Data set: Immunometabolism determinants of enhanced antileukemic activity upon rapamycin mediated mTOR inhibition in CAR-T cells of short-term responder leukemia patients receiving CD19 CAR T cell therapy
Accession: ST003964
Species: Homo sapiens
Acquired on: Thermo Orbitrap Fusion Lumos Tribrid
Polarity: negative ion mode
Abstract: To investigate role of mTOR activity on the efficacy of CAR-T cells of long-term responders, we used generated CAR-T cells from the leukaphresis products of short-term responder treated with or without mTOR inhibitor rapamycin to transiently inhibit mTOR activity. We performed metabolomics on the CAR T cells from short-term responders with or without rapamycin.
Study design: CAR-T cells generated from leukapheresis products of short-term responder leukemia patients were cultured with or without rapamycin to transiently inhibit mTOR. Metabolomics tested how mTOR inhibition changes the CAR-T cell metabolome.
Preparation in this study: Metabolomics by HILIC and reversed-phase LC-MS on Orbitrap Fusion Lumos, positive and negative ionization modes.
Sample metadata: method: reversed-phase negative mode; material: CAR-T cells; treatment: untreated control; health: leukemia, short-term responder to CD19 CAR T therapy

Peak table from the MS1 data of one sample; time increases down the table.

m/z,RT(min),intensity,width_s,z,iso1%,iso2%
628.720,0.05,2.0e6,2,1,23,36
336.859,0.07,3.2e7,5,1,10,8
190.928,0.07,2.4e7,8,1,3,1
146.939,0.07,1.5e7,8,1,2,1
482.789,0.07,1.3e7,3,1,15,20
554.719,0.07,8.1e6,3,1,18,20
308.864,0.07,6.5e6,3,1,7,3
408.789,0.07,4.4e6,3,1,12,9
334.864,0.07,4.3e6,4,-,-,-
102.949,0.07,3.1e6,8,1,1,-
335.862,0.07,3.1e6,5,-,-,-
480.794,0.07,2.4e6,4,-,-,-
552.724,0.07,2.0e6,3,1,56,-
700.650,0.07,1.9e6,3,1,25,31
481.793,0.07,1.9e6,4,-,-,-
340.835,0.07,1.6e6,6,1,11,5
188.933,0.07,1.5e6,8,1,4,11
231.932,0.07,1.4e6,30,-,-,-
476.776,0.07,1.4e6,6,1,13,16
386.841,0.07,1.3e6,6,1,12,13
240.911,0.07,1.3e6,4,-,-,-
321.872,0.07,1.3e6,5,1,17,7
486.766,0.07,1.1e6,5,1,16,14
622.707,0.07,9.8e5,5,1,20,26
144.943,0.07,9.4e5,8,-,-,-
189.932,0.07,9.2e5,14,1,13,73
672.655,0.07,9.0e5,3,1,26,25
340.854,0.07,8.4e5,8,1,9,18
421.797,0.07,8.3e5,4,1,18,13
406.794,0.07,8.3e5,3,1,30,-
262.858,0.07,8.1e5,4,-,-,-
306.869,0.07,7.7e5,3,-,-,-
123.946,0.09,1.2e6,12,1,3,-
326.830,0.10,1.2e6,11,1,11,31
453.787,0.17,1.1e6,17,1,14,-
180.900,0.17,9.2e5,18,-,-,-
307.856,0.26,3.4e6,28,-,-,-
498.784,0.32,9.8e5,28,1,17,-
225.897,0.36,2.1e6,41,-,-,-
145.931,0.51,2.3e6,20,-,-,-
233.931,0.53,7.8e5,45,-,-,-
235.926,0.56,1.2e7,45,-,-,-
207.931,0.57,3.7e6,44,1,3,9
145.931,0.60,2.4e6,4,-,-,-
117.929,0.61,1.1e6,45,-,-,-
239.903,0.61,8.2e5,44,-,-,-
352.854,0.69,2.6e6,40,-,-,-
261.851,0.70,1.4e6,38,1,14,-
173.926,0.75,1.1e6,31,-,-,-
129.936,0.75,9.0e5,31,-,-,-
144.924,0.76,9.1e5,27,-,-,-
116.929,0.80,9.3e6,45,-,-,-
145.931,0.80,2.4e6,11,-,-,-
198.936,0.83,1.1e6,54,-,-,-
275.906,0.92,1.7e6,6,1,15,14
272.959,0.93,1.7e6,4,1,30,26
158.979,0.94,5.3e6,6,1,12,14
115.921,0.94,1.1e6,31,1,8,-
174.956,0.94,9.8e5,7,1,4,-
144.924,0.94,9.5e5,9,-,-,-
130.984,0.94,8.6e5,6,1,13,15
112.986,0.96,8.5e6,2,-,-,-
226.966,0.96,2.5e6,5,1,12,15
362.941,0.97,3.9e6,5,1,20,14
294.954,0.97,2.2e6,5,1,14,13
371.901,0.97,1.8e6,5,1,9,-
439.889,0.97,1.8e6,4,1,8,-
430.929,0.97,1.6e6,5,1,20,14
365.888,0.97,8.7e5,5,-,-,-
566.903,0.98,1.7e6,5,1,25,16
507.876,0.98,1.6e6,4,1,12,-
634.891,0.98,1.5e6,5,1,21,17
498.916,0.98,1.5e6,5,1,22,16
394.891,0.98,9.8e5,5,-,-,-
575.863,0.98,9.2e5,5,-,-,-
643.851,0.98,8.8e5,5,-,-,-
702.878,0.99,1.1e6,5,1,33,17
770.865,0.99,8.0e5,5,1,34,-
781.863,1.00,7.9e5,6,1,25,-
951.831,1.02,7.5e5,5,-,-,-
1024.809,1.04,9.4e5,4,1,18,-
112.986,1.05,5.3e7,6,-,-,-
827.356,1.05,3.0e6,6,2,66,-
929.337,1.05,2.1e6,6,2,107,-
1031.318,1.05,1.4e6,5,1,13,-
314.933,1.05,9.9e5,5,-,-,-
1087.473,1.05,8.5e5,4,-,-,-
724.873,1.06,4.2e7,6,1,12,4
792.860,1.06,3.1e7,6,1,14,4
860.847,1.06,2.0e7,6,1,15,4
928.835,1.06,1.4e7,6,1,17,4
758.866,1.06,1.4e7,6,1,13,-
690.879,1.06,1.2e7,6,1,12,-
826.854,1.06,1.1e7,6,1,18,-
996.822,1.06,9.1e6,6,1,17,-
894.841,1.06,8.0e6,6,1,16,-
962.828,1.06,6.0e6,6,1,17,-
834.841,1.06,5.8e6,5,-,-,-
1064.810,1.06,5.8e6,6,1,19,-
868.834,1.06,4.8e6,5,-,-,-
1030.816,1.06,4.6e6,6,1,18,-
622.892,1.06,4.4e6,6,1,10,-
1132.798,1.06,4.0e6,6,1,18,-
725.375,1.06,3.6e6,6,2,143,-
970.816,1.06,3.4e6,5,1,25,-
691.381,1.06,3.1e6,6,2,47,-
861.349,1.06,2.9e6,6,2,101,-
895.343,1.06,2.5e6,6,1,15,-
1072.797,1.06,2.2e6,5,1,34,-
963.330,1.06,2.2e6,5,-,-,-
1166.790,1.06,1.9e6,6,1,26,-
997.324,1.06,1.8e6,6,2,86,-
1268.772,1.06,1.7e6,5,1,29,-
801.349,1.06,1.5e6,5,2,84,-
1174.778,1.06,1.4e6,4,1,37,-
903.330,1.06,1.4e6,4,2,68,-
1234.778,1.06,1.4e6,5,1,26,-
1080.784,1.06,1.4e6,5,1,31,-
1065.312,1.06,1.4e6,4,2,80,-
971.317,1.06,1.2e6,4,2,69,-
1336.759,1.06,1.2e6,5,1,31,-
1242.766,1.06,1.1e6,4,-,-,-
1070.135,1.06,1.1e6,4,-,-,-
1138.122,1.06,1.0e6,4,-,-,-
1302.764,1.06,1.0e6,5,1,25,-
623.394,1.06,1.0e6,6,2,42,-
1276.759,1.06,9.3e5,4,-,-,-
1133.299,1.06,9.2e5,4,2,80,-
1115.460,1.06,8.9e5,4,-,-,-
1310.752,1.06,8.5e5,4,-,-,-
1092.797,1.06,8.5e5,4,-,-,-
1167.293,1.06,8.3e5,4,-,-,-
588.898,1.07,6.2e7,6,1,10,4
452.923,1.07,6.2e7,6,1,8,3
520.910,1.07,6.2e7,6,1,9,4
316.948,1.07,5.8e7,8,1,6,2
384.935,1.07,5.1e7,8,1,7,3
656.886,1.07,4.8e7,7,1,12,4
604.872,1.07,9.9e6,5,1,11,11
536.884,1.07,9.2e6,5,1,9,9
672.860,1.07,8.7e6,5,1,12,10
740.847,1.07,7.9e6,5,1,15,10
732.860,1.07,7.0e6,5,1,16,-
468.897,1.07,6.7e6,6,1,8,8
766.854,1.07,6.4e6,5,1,18,-
808.834,1.07,6.1e6,5,1,19,11
800.847,1.07,5.8e6,5,1,22,-
698.866,1.07,4.8e6,5,1,21,-
902.828,1.07,4.7e6,5,1,21,-
876.821,1.07,4.5e6,5,1,20,11
936.822,1.07,4.4e6,5,1,24,-
759.368,1.07,3.8e6,6,2,48,-
1004.809,1.07,3.5e6,4,1,21,-
793.362,1.07,3.4e6,6,2,125,-
664.873,1.07,3.1e6,5,1,17,-
944.809,1.07,3.1e6,5,1,24,13
1098.803,1.07,3.1e6,6,-,-,-
1038.803,1.07,2.8e6,5,-,-,-
1012.796,1.07,2.6e6,4,1,22,-
1200.785,1.07,2.4e6,6,-,-,-
657.388,1.07,2.1e6,6,-,-,-
1106.791,1.07,1.9e6,5,1,29,-
869.336,1.07,1.7e6,4,-,-,-
767.355,1.07,1.7e6,5,2,67,-
1140.785,1.07,1.6e6,5,1,31,-
835.343,1.07,1.6e6,5,-,-,-
630.880,1.07,1.5e6,5,-,-,-
733.362,1.07,1.5e6,5,2,72,-
937.324,1.07,1.5e6,4,2,71,-
842.828,1.07,1.5e6,4,1,26,-
774.840,1.07,1.3e6,4,1,24,-
1208.771,1.07,1.3e6,4,-,-,-
910.815,1.07,1.3e6,4,1,33,-
699.368,1.07,1.2e6,5,2,85,-
978.803,1.07,1.2e6,4,1,41,-
1148.772,1.07,1.2e6,4,1,41,-
1005.312,1.07,1.1e6,5,2,64,-
1039.305,1.07,1.1e6,4,-,-,-
1042.148,1.07,1.0e6,5,-,-,-
706.853,1.07,1.0e6,4,1,25,-
264.934,1.07,1.0e6,6,-,-,-
1002.147,1.07,1.0e6,2,-,-,-
1047.472,1.07,9.6e5,4,-,-,-
1099.306,1.07,9.5e5,5,-,-,-
1201.286,1.07,8.3e5,4,-,-,-
1047.802,1.07,8.3e5,4,-,-,-
1073.299,1.07,8.2e5,4,2,90,-
1175.280,1.07,8.1e5,3,-,-,-
1110.135,1.07,7.9e5,5,-,-,-
1114.778,1.07,7.9e5,4,1,79,-
1019.819,1.07,7.6e5,6,-,-,-
248.960,1.08,5.2e7,8,1,5,2
180.973,1.08,1.2e7,8,1,4,-
400.909,1.08,4.0e6,6,-,-,-
332.922,1.08,2.2e6,6,-,-,-
756.821,1.08,7.7e5,5,-,-,-
112.986,1.09,5.8e7,4,1,2,1
458.889,1.09,8.9e6,3,-,-,-
526.876,1.09,7.0e6,3,-,-,-
616.846,1.09,6.5e6,2,-,-,-
